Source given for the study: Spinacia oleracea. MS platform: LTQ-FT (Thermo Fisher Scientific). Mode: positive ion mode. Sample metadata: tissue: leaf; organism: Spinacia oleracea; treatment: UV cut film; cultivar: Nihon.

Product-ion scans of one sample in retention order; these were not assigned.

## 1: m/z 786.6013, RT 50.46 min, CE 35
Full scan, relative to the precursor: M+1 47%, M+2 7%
504.1826 72
507.4386 17
522.2737 100
554.4271 25
603.6516 45
611.4802 20
614.7403 37
619.1982 19
643.6305 29
681.6186 22
699.4684 18
712.5468 27
716.2213 21
768.3148 55

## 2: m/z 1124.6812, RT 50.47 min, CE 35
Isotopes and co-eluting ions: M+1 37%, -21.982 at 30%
994.5128 3
995.5402 9
1038.6013 5
1065.5571 35
1066.5649 100
1067.6819 7
1096.7002 3
1105.5728 8
1106.5950 24

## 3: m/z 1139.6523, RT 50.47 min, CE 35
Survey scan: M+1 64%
1010.4667 6
1053.5786 4
1081.5103 100
1082.4941 10
1121.5181 40
1122.6296 5

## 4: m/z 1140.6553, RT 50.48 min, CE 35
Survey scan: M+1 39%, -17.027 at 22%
1010.4419 3
1011.4675 5
1054.5574 5
1081.5282 57
1082.5088 100
1083.5090 5
1121.6359 24
1122.5492 39

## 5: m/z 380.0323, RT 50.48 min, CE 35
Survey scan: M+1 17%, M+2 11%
310.1505 14
311.2118 44
311.9993 100

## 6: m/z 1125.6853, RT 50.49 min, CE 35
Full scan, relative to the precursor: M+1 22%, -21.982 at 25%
864.4126 4
995.5785 8
996.5479 8
1038.4205 5
1039.4943 7
1065.6284 7
1066.6943 100
1067.5873 94
1068.6321 5
1097.6554 4
1106.5537 21
1107.6022 30

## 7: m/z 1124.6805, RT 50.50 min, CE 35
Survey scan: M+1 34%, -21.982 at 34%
864.4475 3
994.5450 5
995.5002 9
1037.5651 4
1038.5383 5
1065.5693 64
1066.5441 100
1067.4543 6
1096.6359 3
1105.5524 13
1106.5842 25

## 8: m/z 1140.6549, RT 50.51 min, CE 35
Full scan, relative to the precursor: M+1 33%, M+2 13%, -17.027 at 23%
1010.4885 5
1011.5818 5
1053.5540 4
1054.5908 5
1081.5892 94
1082.5212 100
1083.6316 4
1121.5603 32
1122.5443 39

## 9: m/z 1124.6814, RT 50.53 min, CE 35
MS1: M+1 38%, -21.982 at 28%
864.4832 4
995.5232 7
1038.5582 6
1065.6252 31
1066.5348 100
1067.6823 7
1105.5325 5
1106.5272 27

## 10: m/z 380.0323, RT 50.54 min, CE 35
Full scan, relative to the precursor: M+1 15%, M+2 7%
310.1536 8
311.2168 33
311.9928 100

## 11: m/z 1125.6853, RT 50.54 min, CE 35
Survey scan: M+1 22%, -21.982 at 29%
995.6094 6
996.5304 8
1038.5438 5
1039.6206 6
1065.8247 9
1066.6931 89
1067.6036 100
1068.6271 6
1096.5640 3
1097.6135 4
1106.6198 17
1107.5952 31

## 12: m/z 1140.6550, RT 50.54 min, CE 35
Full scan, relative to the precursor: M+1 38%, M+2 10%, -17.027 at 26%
1011.4742 6
1054.5237 5
1081.4833 34
1082.4602 100
1083.4512 6
1112.4969 4
1121.6981 15
1122.5593 39

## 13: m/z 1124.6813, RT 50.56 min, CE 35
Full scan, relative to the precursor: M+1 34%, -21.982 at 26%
863.4886 3
864.5088 4
994.5186 10
995.5363 9
1037.5995 5
1038.5594 6
1065.5352 94
1066.5312 100
1067.6127 4
1095.5493 3
1096.5251 4
1105.5797 23
1106.5830 27

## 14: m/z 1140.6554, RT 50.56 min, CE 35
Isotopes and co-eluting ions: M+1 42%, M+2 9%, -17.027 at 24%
1011.5764 6
1054.5117 5
1081.6910 53
1082.5542 100
1083.4851 7
1112.6658 3
1121.7256 20
1122.5740 43

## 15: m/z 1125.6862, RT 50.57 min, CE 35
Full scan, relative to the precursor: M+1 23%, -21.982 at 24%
996.5940 8
1039.5210 6
1066.6807 24
1067.6018 100
1068.6422 5
1097.6338 3
1107.0452 7
1107.6750 24

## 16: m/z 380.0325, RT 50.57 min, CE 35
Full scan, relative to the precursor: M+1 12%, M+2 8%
310.1029 9
311.1254 29
311.9738 100

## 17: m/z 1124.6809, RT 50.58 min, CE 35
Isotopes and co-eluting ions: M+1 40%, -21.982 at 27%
864.3800 3
994.4973 5
995.5461 9
1037.6403 4
1038.5615 7
1065.5234 53
1066.5283 100
1067.6019 8
1096.5457 3
1105.5154 12
1106.5677 26

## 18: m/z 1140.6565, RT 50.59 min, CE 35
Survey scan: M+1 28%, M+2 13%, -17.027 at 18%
1011.4685 5
1054.5450 5
1081.6321 37
1082.4835 100
1083.6128 6
1121.6490 12
1122.5214 38

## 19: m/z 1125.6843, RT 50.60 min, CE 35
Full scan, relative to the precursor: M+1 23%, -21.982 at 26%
995.4524 5
996.4692 10
1038.7374 4
1039.6328 6
1066.4872 55
1067.5264 100
1068.5771 5
1097.5859 4
1106.6327 11
1107.5970 29

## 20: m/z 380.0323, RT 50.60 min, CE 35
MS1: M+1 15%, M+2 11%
310.0026 8
311.1862 43
311.9855 100

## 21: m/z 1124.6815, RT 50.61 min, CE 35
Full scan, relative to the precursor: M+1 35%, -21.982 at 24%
863.3162 4
864.4835 4
994.5452 7
995.5287 8
1037.5848 5
1038.6013 6
1065.5111 81
1066.5452 100
1067.5470 6
1096.5562 3
1105.5933 18
1106.5725 27

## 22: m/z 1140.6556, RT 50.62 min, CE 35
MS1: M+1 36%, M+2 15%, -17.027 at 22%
1010.4888 5
1011.4684 5
1053.5481 4
1054.5466 5
1081.5448 91
1082.4850 100
1083.5403 4
1121.5703 35
1122.5487 42

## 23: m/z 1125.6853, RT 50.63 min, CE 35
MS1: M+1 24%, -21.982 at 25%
864.4387 3
865.3876 5
995.6434 7
996.6086 8
1038.6360 4
1039.6157 7
1065.8424 8
1066.7104 94
1067.5879 100
1068.6090 7
1097.5496 5
1106.6328 17
1107.6003 34

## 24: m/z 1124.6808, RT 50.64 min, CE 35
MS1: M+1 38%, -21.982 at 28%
863.3679 4
864.4867 3
994.6473 7
995.6306 7
1037.5850 5
1038.5677 6
1065.5507 74
1066.5608 100
1067.6528 6
1096.5857 3
1105.5397 18
1106.5516 28

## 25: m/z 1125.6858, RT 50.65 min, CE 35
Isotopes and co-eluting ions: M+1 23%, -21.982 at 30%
995.5024 5
996.5011 9
1039.5951 6
1065.4973 4
1066.5555 51
1067.5378 100
1068.5959 5
1097.5116 4
1106.4969 11
1107.5493 28

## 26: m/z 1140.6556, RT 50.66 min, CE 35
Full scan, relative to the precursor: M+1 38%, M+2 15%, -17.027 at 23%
1011.5369 5
1054.5544 5
1081.7111 41
1082.5266 100
1083.5190 7
1121.7572 14
1122.5352 40

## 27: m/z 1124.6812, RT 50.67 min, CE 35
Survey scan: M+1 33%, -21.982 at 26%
994.5031 8
995.5239 8
1037.5033 4
1038.5847 6
1065.5223 70
1066.5543 100
1067.5830 6
1096.6136 3
1105.5513 16
1106.5560 27

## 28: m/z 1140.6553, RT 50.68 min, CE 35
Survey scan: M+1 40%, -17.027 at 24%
1010.4203 3
1011.4778 5
1054.6190 4
1081.4962 55
1082.4742 100
1083.4836 4
1121.4878 20
1122.4929 42

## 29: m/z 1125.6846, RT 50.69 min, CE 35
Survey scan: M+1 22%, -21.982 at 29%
865.4077 4
996.5432 8
1039.6792 7
1066.0383 5
1066.8066 22
1067.5867 100
1068.5564 7
1097.5569 5
1106.8459 5
1107.5884 31

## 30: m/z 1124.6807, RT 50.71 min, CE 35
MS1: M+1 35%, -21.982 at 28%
864.4368 5
994.5105 5
995.5327 10
1038.5928 7
1065.6105 58
1066.5677 100
1067.5806 8
1096.5886 5
1105.5507 11
1106.5583 28

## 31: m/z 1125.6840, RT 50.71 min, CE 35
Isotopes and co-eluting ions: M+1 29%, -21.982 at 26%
864.4857 3
995.5332 7
996.5559 7
1038.5818 6
1039.6141 5
1065.6718 10
1066.5850 100
1067.5406 76
1096.5607 3
1097.5806 3
1106.5750 24
1107.5590 22

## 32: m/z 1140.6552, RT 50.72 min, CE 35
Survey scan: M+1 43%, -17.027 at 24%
1010.5181 5
1011.5032 5
1053.5787 4
1054.6044 5
1081.5424 92
1082.5238 100
1083.6448 5
1121.5331 33
1122.5282 43

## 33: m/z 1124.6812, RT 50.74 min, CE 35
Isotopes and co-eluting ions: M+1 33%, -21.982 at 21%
864.3962 3
995.5654 9
1038.6482 6
1065.6980 36
1066.5767 100
1067.5289 8
1096.5643 5
1105.6107 4
1106.5682 29

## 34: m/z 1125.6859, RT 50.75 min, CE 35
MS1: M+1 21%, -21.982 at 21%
864.4943 4
995.5173 8
996.5162 7
1038.5718 5
1039.5703 6
1065.9749 19
1066.6913 100
1067.5813 81
1068.6129 3
1096.5577 3
1097.6008 4
1106.6089 22
1107.5691 26

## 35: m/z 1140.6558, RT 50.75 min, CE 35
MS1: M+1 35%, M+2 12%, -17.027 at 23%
1010.5168 4
1011.5099 5
1054.5530 4
1081.5012 63
1082.5035 100
1083.6039 4
1121.5620 23
1122.5348 39

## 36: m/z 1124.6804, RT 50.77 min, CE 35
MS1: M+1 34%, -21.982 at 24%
863.3998 4
864.3838 4
994.5089 7
995.5286 8
1037.5631 5
1038.5798 6
1065.5400 81
1066.5242 100
1067.5851 7
1095.5623 3
1096.5844 4
1105.5913 19
1106.5867 26

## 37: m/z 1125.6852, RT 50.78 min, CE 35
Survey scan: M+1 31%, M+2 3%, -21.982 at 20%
865.4275 3
995.6132 5
996.5737 8
1039.5881 7
1065.6583 5
1066.7695 56
1067.5928 100
1068.5649 5
1097.5544 4
1106.7456 12
1107.6267 29

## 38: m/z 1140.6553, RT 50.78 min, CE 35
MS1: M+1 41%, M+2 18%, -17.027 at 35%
1011.5061 4
1054.4498 6
1081.5598 18
1082.4658 100
1083.5945 7
1112.5862 3
1121.9321 11
1122.6194 38
1123.6316 3

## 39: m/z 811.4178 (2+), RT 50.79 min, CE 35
666.0818 25
680.0554 70
680.9268 15
722.5999 18
727.6546 7
736.5330 100
737.4236 26
788.0522 13
793.1979 7
1065.4431 8
1164.4188 18
1165.3895 18
1221.5548 10
1222.4769 11

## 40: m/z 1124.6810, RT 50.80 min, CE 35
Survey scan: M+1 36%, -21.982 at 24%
864.5074 4
994.5343 6
995.5439 10
1038.5613 8
1065.6221 66
1066.5491 100
1067.6017 7
1096.5774 4
1105.5493 13
1106.5499 28

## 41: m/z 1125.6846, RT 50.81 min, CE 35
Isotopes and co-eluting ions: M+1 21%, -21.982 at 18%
864.4376 3
995.5366 7
996.4995 8
1038.6157 4
1039.5676 5
1066.4784 67
1067.5354 100
1068.5353 5
1097.5688 3
1106.5085 16
1107.5643 26

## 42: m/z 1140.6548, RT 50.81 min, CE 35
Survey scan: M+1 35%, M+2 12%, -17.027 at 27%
1011.6392 5
1054.5892 5
1081.5607 42
1082.5239 100
1083.6008 6
1121.6683 19
1122.5645 37

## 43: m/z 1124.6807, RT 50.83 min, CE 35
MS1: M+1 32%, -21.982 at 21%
863.5015 4
994.5159 9
995.5195 8
1037.5751 6
1038.5326 6
1065.5417 100
1066.5388 94
1067.6294 3
1095.5679 4
1096.6323 3
1105.5566 23
1106.5781 24

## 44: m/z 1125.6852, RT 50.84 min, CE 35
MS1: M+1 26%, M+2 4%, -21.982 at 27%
864.4299 3
865.3839 3
995.5863 6
996.5735 8
1038.6703 4
1039.6348 5
1066.5298 75
1067.5549 100
1068.5164 4
1097.6266 3
1106.5938 17
1107.6125 27

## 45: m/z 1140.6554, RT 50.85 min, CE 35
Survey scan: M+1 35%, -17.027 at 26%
1011.5762 6
1054.5459 4
1081.5784 38
1082.5255 100
1083.5872 6
1121.5985 16
1122.5417 40

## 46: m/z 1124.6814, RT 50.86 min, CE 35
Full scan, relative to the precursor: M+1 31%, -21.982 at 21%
864.4518 4
994.5311 3
995.6040 8
1038.5714 6
1065.6597 45
1066.5521 100
1067.5067 7
1096.5876 4
1105.6923 8
1106.6082 25

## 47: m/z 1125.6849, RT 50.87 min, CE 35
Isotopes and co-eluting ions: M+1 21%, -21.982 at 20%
865.4845 4
995.5573 4
996.5625 8
1039.5881 6
1065.9929 10
1066.8074 57
1067.5847 100
1068.6250 7
1097.6147 4
1106.4758 9
1107.5438 31

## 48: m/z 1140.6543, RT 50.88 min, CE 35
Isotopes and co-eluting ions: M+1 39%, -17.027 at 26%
1011.6338 4
1054.5399 4
1081.6677 44
1082.5422 100
1083.4791 6
1112.7048 3
1121.6812 16
1122.5801 44

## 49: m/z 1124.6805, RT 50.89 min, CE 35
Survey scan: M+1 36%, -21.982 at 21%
864.4856 3
994.6464 4
995.5461 8
1038.5664 7
1065.5027 32
1066.5278 100
1067.5195 7
1096.5277 3
1105.6373 9
1106.5916 26

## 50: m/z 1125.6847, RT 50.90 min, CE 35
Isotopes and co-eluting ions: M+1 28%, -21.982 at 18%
864.4822 3
995.5909 7
996.5574 7
1038.5198 5
1039.6005 5
1065.6611 7
1066.5601 84
1067.5278 100
1068.6108 4
1097.5354 4
1106.5715 20
1107.5709 28

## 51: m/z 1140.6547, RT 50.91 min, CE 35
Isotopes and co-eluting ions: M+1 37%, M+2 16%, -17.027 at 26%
1010.4841 5
1011.5116 5
1053.5186 4
1054.5049 5
1081.5520 95
1082.5044 100
1083.5454 4
1121.5359 34
1122.5273 41

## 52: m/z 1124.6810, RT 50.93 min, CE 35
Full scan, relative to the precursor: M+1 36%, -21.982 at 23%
864.4366 3
994.5903 5
995.5236 9
1038.5348 7
1065.5688 52
1066.5406 100
1067.6194 7
1096.6628 3
1105.6028 13
1106.5846 27

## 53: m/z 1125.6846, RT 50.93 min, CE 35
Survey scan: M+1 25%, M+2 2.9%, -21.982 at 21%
995.5364 3
996.5303 7
1039.4316 7
1065.9824 3
1066.7971 21
1067.5626 100
1068.6399 6
1097.5676 3
1106.9841 4
1107.6395 25

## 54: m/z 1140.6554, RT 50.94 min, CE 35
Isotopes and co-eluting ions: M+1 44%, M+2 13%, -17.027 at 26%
1011.4763 5
1054.5101 5
1081.6857 44
1082.5300 100
1083.5040 9
1112.5583 4
1121.6963 13
1122.5815 40

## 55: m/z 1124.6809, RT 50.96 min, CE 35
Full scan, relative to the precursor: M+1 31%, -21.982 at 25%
863.4490 4
864.5363 3
994.5171 7
995.5596 8
1037.5500 5
1038.5714 6
1065.6003 84
1066.5623 100
1067.5820 5
1095.4971 3
1096.6121 3
1105.5818 19
1106.6156 26

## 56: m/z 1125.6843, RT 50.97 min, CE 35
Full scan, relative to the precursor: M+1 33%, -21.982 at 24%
864.4746 4
995.5635 6
996.5673 7
1038.5819 5
1039.5706 7
1066.4977 87
1067.5479 100
1068.6138 5
1097.5499 3
1106.5564 18
1107.5635 25

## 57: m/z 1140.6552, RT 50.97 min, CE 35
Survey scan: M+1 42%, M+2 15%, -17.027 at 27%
1010.4523 3
1011.5083 5
1054.5286 4
1081.5485 60
1082.4810 100
1083.5237 4
1121.5830 20
1122.5475 40

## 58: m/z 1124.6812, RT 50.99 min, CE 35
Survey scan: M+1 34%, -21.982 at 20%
864.5106 3
994.5166 6
995.5396 8
1037.5577 4
1038.5566 6
1065.5272 65
1066.5811 100
1067.5143 5
1096.5808 4
1105.5067 15
1106.5190 24

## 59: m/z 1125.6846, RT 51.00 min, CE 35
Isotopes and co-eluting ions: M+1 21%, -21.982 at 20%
995.6300 4
996.5840 7
1039.5608 5
1066.6907 32
1067.5820 100
1068.5837 5
1097.6580 4
1106.9534 8
1107.5952 23

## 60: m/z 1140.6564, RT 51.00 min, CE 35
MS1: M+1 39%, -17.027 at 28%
1011.4828 5
1054.6517 5
1081.4937 35
1082.4954 100
1083.5483 5
1121.5002 10
1122.5029 38

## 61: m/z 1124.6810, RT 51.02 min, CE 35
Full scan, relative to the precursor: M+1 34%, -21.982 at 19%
864.4686 3
994.4834 4
995.4825 8
1037.7075 4
1038.5728 6
1065.5427 50
1066.5387 100
1067.6345 6
1096.5586 3
1105.5454 13
1106.5417 27

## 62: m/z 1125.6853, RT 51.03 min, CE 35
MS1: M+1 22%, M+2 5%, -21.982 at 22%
864.4890 5
995.5222 8
996.5593 10
1038.8005 5
1039.6593 6
1066.0177 20
1066.8131 100
1067.6416 95
1068.6669 6
1096.5294 3
1097.6259 4
1106.5906 21
1107.5908 32

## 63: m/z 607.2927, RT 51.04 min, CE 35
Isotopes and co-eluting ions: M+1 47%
395.2289 4
547.2984 100
548.3464 18
575.2049 5

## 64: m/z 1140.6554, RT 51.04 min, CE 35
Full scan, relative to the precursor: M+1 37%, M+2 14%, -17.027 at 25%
1010.4790 4
1011.5911 5
1054.5931 5
1081.4827 72
1082.4885 100
1083.5154 6
1121.5334 29
1122.5145 38

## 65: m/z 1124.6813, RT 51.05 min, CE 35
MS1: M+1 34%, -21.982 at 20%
863.3861 3
864.3569 3
994.5499 5
995.4890 8
1037.4653 3
1038.5043 6
1065.5289 52
1066.5137 100
1067.5524 5
1096.5685 4
1105.5485 11
1106.5806 26

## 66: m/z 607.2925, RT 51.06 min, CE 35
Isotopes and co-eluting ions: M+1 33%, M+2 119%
547.2656 100
548.3340 21
575.2825 6

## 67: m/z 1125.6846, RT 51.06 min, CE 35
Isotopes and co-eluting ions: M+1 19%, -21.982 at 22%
865.3490 4
995.8210 6
996.6440 8
1038.8336 4
1039.6274 7
1065.9893 11
1066.7458 61
1067.6013 100
1068.6157 8
1106.6338 13
1107.5763 29

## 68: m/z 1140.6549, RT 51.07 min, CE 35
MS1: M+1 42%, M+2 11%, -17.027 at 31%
1010.4736 4
1011.3867 5
1053.5256 3
1054.5616 6
1081.6206 86
1082.5194 100
1083.5396 7
1112.5488 4
1121.5728 25
1122.5227 45

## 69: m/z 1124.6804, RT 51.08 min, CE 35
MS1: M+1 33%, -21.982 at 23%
863.4792 4
864.4081 4
994.5999 8
995.6034 8
1037.5609 5
1038.6091 5
1065.5009 92
1066.5636 100
1067.5253 5
1105.5310 23
1106.5649 26

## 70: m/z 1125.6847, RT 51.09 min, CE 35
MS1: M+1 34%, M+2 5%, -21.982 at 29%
995.6716 3
996.5626 7
1039.5620 6
1066.5242 28
1067.6218 100
1068.6792 4
1097.5942 3
1106.8141 5
1107.6331 24

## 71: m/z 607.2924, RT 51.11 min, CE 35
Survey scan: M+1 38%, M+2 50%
547.2447 100
548.3324 17
575.2247 5

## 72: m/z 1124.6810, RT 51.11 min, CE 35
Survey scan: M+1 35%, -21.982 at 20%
864.4832 4
994.4863 7
995.4866 8
1037.6047 3
1038.5864 7
1065.4972 69
1066.5396 100
1067.6355 6
1096.5614 3
1105.5421 14
1106.5474 28

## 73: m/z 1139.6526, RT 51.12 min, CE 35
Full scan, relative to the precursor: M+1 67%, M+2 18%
1010.4343 6
1053.5067 6
1081.4952 100
1082.4519 11
1121.5022 41
1122.5176 4

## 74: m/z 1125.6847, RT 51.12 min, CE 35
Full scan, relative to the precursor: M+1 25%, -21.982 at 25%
995.6781 4
996.5261 8
1039.5593 7
1065.5659 4
1066.6963 41
1067.5564 100
1068.6501 7
1097.5601 4
1106.6152 8
1107.5708 30

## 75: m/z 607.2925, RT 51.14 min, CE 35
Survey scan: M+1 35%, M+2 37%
547.2989 100
548.3253 23
575.1957 5

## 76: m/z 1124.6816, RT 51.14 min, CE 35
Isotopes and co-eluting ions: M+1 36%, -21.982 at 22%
864.4075 4
995.5299 8
1038.5334 6
1065.7688 36
1066.6243 100
1067.6512 6
1096.6854 3
1105.7292 7
1106.5903 28

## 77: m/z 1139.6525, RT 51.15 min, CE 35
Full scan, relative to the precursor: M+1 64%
1010.4508 5
1053.4802 5
1081.4810 100
1082.4846 10
1121.4794 38
1122.5161 5

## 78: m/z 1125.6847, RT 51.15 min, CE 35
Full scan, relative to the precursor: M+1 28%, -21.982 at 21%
864.5300 4
995.4711 8
996.6265 10
1038.7225 6
1039.6248 6
1066.0649 22
1066.8185 100
1067.6345 88
1068.6218 4
1096.5466 4
1097.6272 4
1106.5659 22
1107.6030 33

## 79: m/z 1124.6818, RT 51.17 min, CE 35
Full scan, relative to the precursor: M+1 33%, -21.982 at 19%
864.4949 3
994.5469 4
995.5481 9
1038.5935 7
1065.5332 35
1066.5593 100
1067.5226 7
1096.5236 3
1105.5741 8
1106.5659 29

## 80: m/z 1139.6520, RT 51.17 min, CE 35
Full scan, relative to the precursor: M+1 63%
1010.5142 5
1053.5374 5
1080.9236 9
1081.5271 100
1082.5295 10
1111.4929 3
1121.5198 42
1122.5820 4

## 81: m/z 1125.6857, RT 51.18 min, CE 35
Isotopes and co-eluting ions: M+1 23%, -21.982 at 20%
996.5320 8
1039.5665 6
1066.5420 27
1067.5703 100
1068.5135 5
1106.7001 6
1107.6172 25

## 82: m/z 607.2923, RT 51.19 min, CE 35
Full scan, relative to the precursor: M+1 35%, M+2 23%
547.2953 100
548.3148 20
575.2499 6

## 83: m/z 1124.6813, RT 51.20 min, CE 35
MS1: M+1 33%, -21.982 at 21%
864.4159 4
994.4900 4
995.4976 10
1038.5725 7
1065.7373 55
1066.6030 100
1067.6086 8
1096.6110 5
1105.5763 10
1106.5841 29

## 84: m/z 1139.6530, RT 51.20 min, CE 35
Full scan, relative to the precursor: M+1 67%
1010.4189 5
1053.5112 5
1081.4915 100
1082.4664 10
1111.4940 3
1121.4885 36
1122.5977 4

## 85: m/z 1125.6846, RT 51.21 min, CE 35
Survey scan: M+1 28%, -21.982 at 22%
864.4535 5
995.5865 10
996.5598 7
1038.5377 7
1039.6323 5
1065.9803 21
1066.6318 100
1067.5576 80
1096.5536 4
1106.5739 27
1107.5525 24

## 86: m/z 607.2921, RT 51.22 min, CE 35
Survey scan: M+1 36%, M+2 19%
547.2682 100
548.2269 18
575.2750 5

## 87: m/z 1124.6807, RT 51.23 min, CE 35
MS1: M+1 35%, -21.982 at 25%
864.5436 4
994.7211 3
995.5845 9
1038.6036 6
1065.6794 31
1066.5859 100
1067.6678 7
1105.7852 7
1106.6174 26

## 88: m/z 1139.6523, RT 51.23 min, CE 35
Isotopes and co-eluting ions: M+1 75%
1010.5983 4
1053.5522 5
1081.4995 100
1082.4880 10
1111.4886 3
1121.4968 37
1122.6351 4

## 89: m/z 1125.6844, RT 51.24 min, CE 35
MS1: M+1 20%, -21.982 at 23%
865.4810 4
950.4790 3
995.5714 5
996.5457 8
1039.5663 6
1065.6108 5
1066.7598 65
1067.5962 100
1068.6140 5
1097.5854 4
1106.5476 10
1107.5614 30

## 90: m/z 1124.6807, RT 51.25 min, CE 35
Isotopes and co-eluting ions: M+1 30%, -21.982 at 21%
863.3198 4
864.4772 4
994.5449 6
995.5427 9
1037.5476 4
1038.5500 6
1065.5355 70
1066.5461 100
1067.6049 6
1096.5598 3
1105.5813 15
1106.5599 27

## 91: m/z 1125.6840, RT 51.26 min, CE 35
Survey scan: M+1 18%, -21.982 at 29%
995.5819 4
996.5481 8
1038.6862 3
1039.6340 6
1066.4839 54
1067.5450 100
1068.5117 5
1097.5134 4
1106.5288 10
1107.5759 28
